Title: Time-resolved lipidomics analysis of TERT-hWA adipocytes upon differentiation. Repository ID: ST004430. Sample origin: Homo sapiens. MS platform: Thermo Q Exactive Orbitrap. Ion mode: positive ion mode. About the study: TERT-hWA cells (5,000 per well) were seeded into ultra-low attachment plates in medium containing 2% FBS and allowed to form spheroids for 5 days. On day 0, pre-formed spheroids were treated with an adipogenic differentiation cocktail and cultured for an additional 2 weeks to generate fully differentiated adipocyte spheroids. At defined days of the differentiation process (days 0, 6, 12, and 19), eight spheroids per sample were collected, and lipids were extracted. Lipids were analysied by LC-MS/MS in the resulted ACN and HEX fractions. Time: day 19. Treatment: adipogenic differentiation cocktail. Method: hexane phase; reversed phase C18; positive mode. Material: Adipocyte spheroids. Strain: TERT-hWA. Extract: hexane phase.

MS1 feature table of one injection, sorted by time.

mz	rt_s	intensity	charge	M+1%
515.8925	1489	1.5e5	-	-
908.8652	1489	8.5e4	1	54
993.8834	1489	6.9e4	-	-
439.8725	1489	6.1e4	-	-
352.2341	1489	4.9e4	-	-
432.2814	1489	4.6e4	-	-
988.9279	1491	8.2e4	1	73
271.0332	1491	6.2e4	-	-
736.5439	1491	4.6e4	-	-
317.1362	1491	4.3e4	-	-
832.2415	1491	4.1e4	-	-
351.0998	1494	1.6e5	-	-
371.8850	1494	5.0e4	-	-
297.1686	1494	4.2e4	-	-
709.8261	1497	6.9e4	-	-
454.2934	1497	5.7e4	-	-
330.1702	1497	4.5e4	-	-
283.1156	1497	4.1e4	-	-
307.1894	1497	4.0e4	-	-
583.3784	1499	5.2e4	-	-
680.8672	1499	4.6e4	-	-
316.2122	1499	4.4e4	-	-
422.3268	1502	1.0e5	-	-
369.2978	1502	4.5e4	-	-
281.1365	1502	4.5e4	-	-
520.4376	1502	3.7e4	-	-
385.2923	1505	4.7e4	-	-
289.1414	1507	4.3e4	-	-
852.8019	1510	3.8e4	-	-
368.2647	1513	6.3e4	-	-
555.4665	1513	4.3e4	-	-
311.2947	1513	3.7e4	-	-
962.9122	1515	1.8e5	1	63
967.8672	1515	1.3e5	1	54
429.3196	1515	5.6e4	-	-
293.1363	1515	4.8e4	-	-
568.3257	1515	3.9e4	-	-
674.7752	1518	4.6e4	-	-
341.2670	1518	4.4e4	-	-
377.2691	1518	4.1e4	-	-
